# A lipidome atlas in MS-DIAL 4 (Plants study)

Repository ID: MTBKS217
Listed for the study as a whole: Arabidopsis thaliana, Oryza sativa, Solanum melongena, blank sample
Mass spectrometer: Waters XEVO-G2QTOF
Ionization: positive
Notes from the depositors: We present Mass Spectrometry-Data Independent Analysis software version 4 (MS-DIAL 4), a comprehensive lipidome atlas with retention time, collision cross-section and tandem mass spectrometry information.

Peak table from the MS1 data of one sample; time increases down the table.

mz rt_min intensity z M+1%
944.918 11.02 1.1e3 1 52
989.935 11.02 1.0e3 - -
1085.976 11.02 8.3e2 - -
619.616 11.02 7.6e2 - -
1086.998 11.02 5.7e2 - -
714.508 11.02 5.3e2 1 51
1040.967 11.02 3.5e2 - -
1087.982 11.02 3.3e2 - -
1014.945 11.05 1.6e3 1 64
1043.766 11.05 1.4e3 - -
371.311 11.05 6.8e2 - -
1086.950 11.05 5.6e2 - -
195.125 11.05 5.0e2 - -
719.453 11.05 3.0e2 - -
720.760 11.07 2.7e3 1 59
959.862 11.07 1.9e3 - -
1045.785 11.07 1.8e3 - -
998.948 11.07 5.9e2 - -
1025.907 11.07 5.4e2 1 71
968.918 11.07 4.9e2 - -
183.104 11.07 4.2e2 - -
1028.924 11.07 3.7e2 - -
1045.768 11.09 2.1e3 1 65
1071.989 11.09 6.4e2 - -
681.634 11.09 6.3e2 - -
969.897 11.09 5.4e2 - -
142.122 11.09 4.6e2 - -
1070.988 11.09 4.1e2 - -
961.912 11.09 3.3e2 - -
694.740 11.09 3.1e2 - -
279.157 11.10 1.3e3 - -
986.880 11.10 1.3e3 - -
1044.778 11.10 1.3e3 - -
720.781 11.10 1.0e3 - -
1008.939 11.10 8.0e2 1 60
985.867 11.10 6.7e2 - -
1056.983 11.10 4.9e2 - -
1036.956 11.10 4.0e2 - -
982.832 11.10 3.3e2 - -
1097.986 11.10 3.2e2 - -
914.864 11.11 1.3e3 1 74
199.165 11.11 9.2e2 - -
1025.948 11.11 6.8e2 - -
902.890 11.11 3.9e2 - -
191.072 11.11 3.6e2 - -
1050.976 11.13 6.2e2 1 43
902.858 11.13 3.7e2 - -
1069.791 11.14 1.1e3 1 70
943.902 11.14 5.8e2 - -
536.442 11.14 5.4e2 1 33
1031.756 11.14 5.1e2 - -
985.904 11.16 4.8e2 - -
722.773 11.16 3.5e2 - -
151.097 11.17 7.3e2 - -
688.493 11.17 4.2e2 - -
125.112 11.17 3.1e2 - -
746.789 11.17 3.1e2 - -
418.232 11.17 4.3e2 - -
994.949 11.17 3.8e2 - -
116.107 11.17 3.4e2 - -
956.920 11.18 9.4e2 - -
125.107 11.18 6.2e2 - -
436.337 11.18 4.5e2 - -
895.902 11.18 3.8e2 - -
251.181 11.19 7.8e2 - -
158.152 11.19 5.2e2 - -
537.433 11.19 4.6e2 - -
237.171 11.19 3.1e2 - -
1006.934 11.20 2.4e3 1 78
228.197 11.20 8.4e2 - -
894.889 11.20 3.9e2 - -
1006.922 11.21 2.1e3 1 86
920.903 11.21 1.9e3 - -
413.261 11.21 8.0e2 - -
151.095 11.21 7.4e2 - -
854.838 11.21 6.6e2 - -
551.557 11.21 4.0e2 - -
968.745 11.21 3.1e2 - -
419.320 11.22 5.1e2 - -
128.108 11.22 3.7e2 - -
193.142 11.22 3.3e2 - -
712.495 11.22 6.6e2 - -
872.570 11.22 6.1e2 - -
964.987 11.22 5.2e2 - -
942.906 11.22 4.0e2 - -
419.304 11.22 3.4e2 - -
279.161 11.23 1.9e3 - -
881.880 11.23 1.0e3 - -
1047.954 11.23 6.5e2 - -
171.152 11.23 6.4e2 - -
969.750 11.23 4.9e2 1 46
450.362 11.23 3.4e2 - -
190.957 11.24 1.4e3 - -
919.893 11.24 1.1e3 - -
251.189 11.24 7.4e2 - -
884.828 11.24 6.7e2 - -
746.772 11.24 5.9e2 - -
714.506 11.24 4.9e2 - -
922.907 11.24 3.6e2 - -
957.920 11.25 5.1e2 - -
207.159 11.25 4.2e2 - -
969.731 11.25 3.3e2 - -
994.951 11.26 4.2e2 - -
444.406 11.26 3.2e2 - -
450.344 11.27 6.6e2 - -
167.035 11.27 5.6e2 - -
444.415 11.27 3.4e2 - -
195.116 11.27 2.9e2 - -
449.334 11.27 6.2e2 - -
746.757 11.27 4.6e2 - -
872.578 11.28 7.2e2 - -
125.109 11.28 6.8e2 - -
199.171 11.28 6.0e2 - -
228.194 11.28 5.2e2 - -
906.908 11.28 4.7e2 1 39
982.935 11.28 4.1e2 - -
114.086 11.28 3.9e2 - -
271.272 11.28 2.9e2 - -
338.344 11.28 9.0e2 - -
919.906 11.28 7.4e2 - -
894.548 11.28 6.2e2 - -
909.896 11.28 6.1e2 1 62
171.131 11.28 3.9e2 - -
251.185 11.28 9.7e2 - -
883.819 11.28 4.4e2 - -
690.501 11.28 4.2e2 - -
921.883 11.28 2.8e2 - -
688.497 11.29 3.8e2 - -
103.112 11.29 8.0e2 - -
1007.926 11.29 3.9e2 - -
193.141 11.29 3.7e2 - -
995.930 11.29 3.6e2 - -
125.104 11.29 3.3e2 - -
881.894 11.30 7.5e2 - -
712.481 11.30 3.9e2 - -
758.554 11.30 2.8e2 - -
188.958 11.30 1.8e3 - -
139.044 11.30 5.0e2 - -
128.106 11.30 4.2e2 - -
167.032 11.31 6.2e2 - -
1237.086 11.31 5.3e2 - -
772.788 11.31 4.1e2 - -
690.511 11.31 3.7e2 - -
391.235 11.31 3.1e2 - -
427.376 11.31 1.1e3 - -
151.097 11.32 7.9e2 - -
893.542 11.32 6.3e2 - -
853.869 11.32 5.0e2 - -
169.130 11.32 3.7e2 - -
878.880 11.32 1.2e3 - -
199.168 11.32 4.8e2 - -
436.338 11.32 3.3e2 - -
228.196 11.32 6.6e2 - -
904.882 11.32 3.1e2 - -
451.354 11.32 3.1e2 - -
393.294 11.33 5.9e2 - -
714.506 11.33 4.4e2 1 51
156.113 11.33 3.3e2 - -
537.450 11.33 3.1e2 - -
338.340 11.33 4.8e2 - -
156.138 11.33 3.4e2 - -
920.893 11.33 3.2e2 - -
158.155 11.33 2.8e2 - -
149.931 11.34 1.6e3 - -
943.908 11.34 4.0e2 - -
198.161 11.34 3.4e2 - -
139.041 11.34 3.2e2 - -
933.899 11.34 3.1e2 - -
171.148 11.34 9.0e2 - -
209.079 11.34 5.8e2 - -
371.309 11.34 4.8e2 - -
719.467 11.34 4.0e2 - -
1263.093 11.34 2.8e2 - -
195.121 11.35 6.0e2 - -
156.109 11.35 2.8e2 - -
450.359 11.36 7.4e2 - -
413.266 11.36 6.8e2 - -
279.164 11.36 9.7e2 - -
199.173 11.36 5.2e2 - -
102.091 11.36 4.4e2 - -
934.937 11.36 9.3e2 - -
241.200 11.36 4.0e2 - -
191.068 11.36 3.5e2 - -
251.184 11.37 1.3e3 - -
714.496 11.37 4.5e2 - -
428.385 11.37 3.6e2 - -
420.329 11.37 2.9e2 - -
419.314 11.37 6.1e2 - -
485.422 11.37 4.0e2 - -
873.580 11.37 3.8e2 - -
139.120 11.38 4.2e2 - -
279.160 11.38 1.1e3 1 11
128.108 11.38 4.5e2 - -
436.344 11.38 4.3e2 - -
691.510 11.38 3.5e2 - -
142.124 11.38 2.9e2 - -
1023.962 11.38 2.9e2 - -
982.932 11.39 2.5e3 - -
125.107 11.39 6.1e2 - -
981.754 11.39 3.2e2 - -
984.948 11.39 9.6e2 - -
897.849 11.39 6.9e2 - -
193.145 11.39 3.6e2 - -
182.195 11.39 3.5e2 - -
968.926 11.40 8.0e2 - -
897.822 11.40 5.6e2 - -
103.109 11.40 4.8e2 - -
913.796 11.40 2.9e2 - -
872.577 11.40 7.9e2 - -
983.763 11.40 7.1e2 1 47
991.952 11.40 5.4e2 - -
619.629 11.40 4.9e2 - -
983.934 11.41 1.8e3 - -
895.883 11.41 9.6e2 - -
536.443 11.41 5.7e2 - -
962.937 11.41 3.7e2 - -
933.903 11.42 1.7e3 - -
1049.979 11.42 4.1e2 - -
906.907 11.42 3.7e2 - -
921.934 11.42 3.4e2 - -
163.135 11.42 3.2e2 - -
948.904 11.42 3.0e2 - -
934.919 11.43 1.9e3 1 41
933.914 11.43 1.4e3 - -
329.004 11.43 4.5e2 - -
1008.975 11.43 4.2e2 - -
872.606 11.43 2.9e2 - -
897.833 11.44 8.3e2 - -
969.934 11.44 7.2e2 - -
961.931 11.44 5.9e2 - -
413.260 11.45 5.0e2 - -
171.131 11.45 4.3e2 - -
942.902 11.46 2.8e3 1 67
1087.992 11.46 8.8e2 - -
923.866 11.46 6.0e2 1 72
898.825 11.46 5.2e2 - -
338.338 11.46 5.1e2 - -
1137.837 11.46 3.0e2 1 53
968.924 11.47 1.2e3 - -
960.931 11.47 1.1e3 - -
946.930 11.47 4.6e2 - -
198.161 11.47 4.0e2 - -
1009.987 11.47 3.3e2 - -
279.157 11.49 1.2e3 - -
959.921 11.49 1.1e3 - -
961.952 11.49 6.2e2 - -
1017.969 11.49 4.8e2 - -
209.081 11.49 4.1e2 - -
449.339 11.50 7.7e2 - -
195.123 11.50 6.3e2 - -
139.042 11.50 3.7e2 - -
1044.969 11.50 3.0e2 - -
187.128 11.50 2.8e2 - -
147.932 11.51 1.6e3 - -
121.124 11.51 8.4e2 - -
1088.014 11.51 5.1e2 - -
1089.982 11.51 3.7e2 - -
156.109 11.51 3.3e2 - -
970.918 11.51 2.9e2 - -
158.154 11.51 2.9e2 - -
1007.764 11.51 2.8e2 - -
171.149 11.52 1.0e3 - -
151.096 11.52 6.7e2 - -
139.121 11.52 5.1e2 - -
945.901 11.52 4.1e2 - -
1005.032 11.52 3.1e2 - -
919.812 11.52 3.0e2 - -
1007.782 11.52 3.0e2 - -
873.575 11.52 2.8e2 - -
780.561 11.52 2.8e2 - -
427.378 11.52 1.2e3 - -
537.449 11.52 6.9e2 - -
182.190 11.52 6.0e2 - -
933.903 11.52 5.3e2 - -
450.351 11.53 8.2e2 - -
485.423 11.53 3.9e2 - -
279.161 11.54 1.3e3 - -
1016.960 11.54 7.0e2 - -
449.343 11.54 6.2e2 - -
199.171 11.54 4.9e2 - -
419.308 11.54 5.8e2 - -
714.509 11.54 4.6e2 - -
1044.964 11.54 4.5e2 - -
241.210 11.55 3.1e2 - -
960.914 11.55 8.0e2 - -
167.033 11.55 6.9e2 - -
444.409 11.55 5.9e2 - -
157.131 11.55 4.4e2 - -
169.131 11.55 3.6e2 - -
712.495 11.55 3.4e2 - -
1195.134 11.55 2.8e2 - -
102.089 11.55 5.9e2 - -
852.819 11.55 2.8e2 - -
946.920 11.56 8.0e2 - -
156.114 11.56 4.0e2 - -
428.384 11.56 7.3e2 - -
920.919 11.56 5.0e2 - -
199.166 11.56 4.0e2 - -
536.439 11.57 6.8e2 - -
169.084 11.57 3.9e2 - -
251.187 11.57 8.0e2 - -
1195.088 11.57 6.0e2 - -
872.583 11.57 6.0e2 - -
420.327 11.57 3.9e2 - -
945.921 11.58 7.1e2 - -
393.303 11.58 5.7e2 - -
118.086 11.58 3.7e2 - -
401.215 11.58 3.3e2 - -
139.043 11.58 3.1e2 - -
187.125 11.58 3.0e2 - -
983.934 11.59 6.7e2 - -
280.160 11.59 4.0e2 - -
234.058 11.59 3.4e2 - -
1004.998 11.59 3.0e2 - -
419.315 11.59 7.2e2 - -
1017.971 11.59 4.1e2 - -
128.109 11.59 4.0e2 - -
142.125 11.59 3.8e2 - -
114.092 11.60 1.0e3 - -
985.926 11.60 5.3e2 - -
167.038 11.60 5.2e2 - -
199.173 11.60 5.9e2 - -
261.151 11.60 3.2e2 - -
944.913 11.61 1.0e3 - -
876.036 11.61 6.1e2 - -
1196.130 11.61 5.0e2 - -
894.552 11.61 5.0e2 - -
840.859 11.61 4.2e2 - -
714.496 11.61 6.8e2 - -
195.118 11.61 5.5e2 - -
866.864 11.61 3.5e2 1 50
420.319 11.61 3.3e2 - -
873.586 11.61 3.3e2 - -
1006.009 11.61 3.2e2 - -
234.054 11.61 3.0e2 - -
418.239 11.62 5.6e2 - -
167.031 11.62 4.2e2 - -
156.138 11.62 3.8e2 - -
1015.924 11.62 2.9e2 - -
1049.965 11.62 1.3e3 - -
893.536 11.62 4.8e2 - -
1125.009 11.62 4.6e2 - -
129.065 11.62 3.3e2 - -
1073.817 11.63 4.7e2 - -
1195.111 11.63 4.3e2 - -
156.141 11.63 3.2e2 - -
444.408 11.63 4.7e2 - -
157.132 11.63 3.1e2 - -
128.105 11.63 3.1e2 - -
876.533 11.63 2.9e2 - -
1098.813 11.64 1.1e3 - -
712.482 11.64 7.2e2 - -
536.442 11.65 6.3e2 - -
712.491 11.65 4.3e2 - -
195.123 11.65 3.7e2 - -
1038.006 11.65 3.6e2 - -
139.046 11.65 3.0e2 - -
780.556 11.65 3.0e2 - -
413.266 11.66 7.6e2 - -
338.340 11.66 7.0e2 - -
1023.951 11.67 9.4e2 - -
167.035 11.67 6.7e2 - -
1036.977 11.67 4.8e2 - -
1078.966 11.67 3.0e2 - -
1049.977 11.68 2.6e3 1 88
1099.824 11.68 1.8e3 - -
1013.892 11.68 5.8e2 - -
985.942 11.68 5.2e2 - -
1009.809 11.68 5.1e2 - -
1024.967 11.69 8.8e2 1 59
1014.900 11.69 6.4e2 - -
1036.988 11.69 5.2e2 - -
690.506 11.69 4.5e2 - -
413.272 11.70 7.5e2 - -
714.509 11.70 6.2e2 - -
139.123 11.70 4.8e2 - -
309.228 11.70 4.7e2 - -
1126.038 11.70 4.7e2 - -
1125.032 11.70 3.7e2 - -
968.933 11.70 2.9e2 - -
1097.835 11.71 8.2e2 - -
231.159 11.71 4.0e2 - -
418.246 11.71 3.1e2 - -
1011.962 11.72 1.6e3 1 22
436.339 11.72 3.1e2 - -
943.900 11.73 1.6e3 - -
1013.935 11.73 7.2e2 - -
419.307 11.73 6.9e2 - -
1033.774 11.73 5.6e2 - -
748.789 11.74 8.3e2 - -
1098.853 11.74 4.3e2 - -
444.409 11.74 3.8e2 - -
428.388 11.75 3.7e2 - -
393.295 11.75 3.5e2 - -
712.503 11.75 3.2e2 - -
279.157 11.75 1.2e3 - -
193.139 11.75 4.1e2 - -
942.901 11.76 1.8e3 - -
129.101 11.76 1.3e3 - -
1051.980 11.76 9.1e2 - -
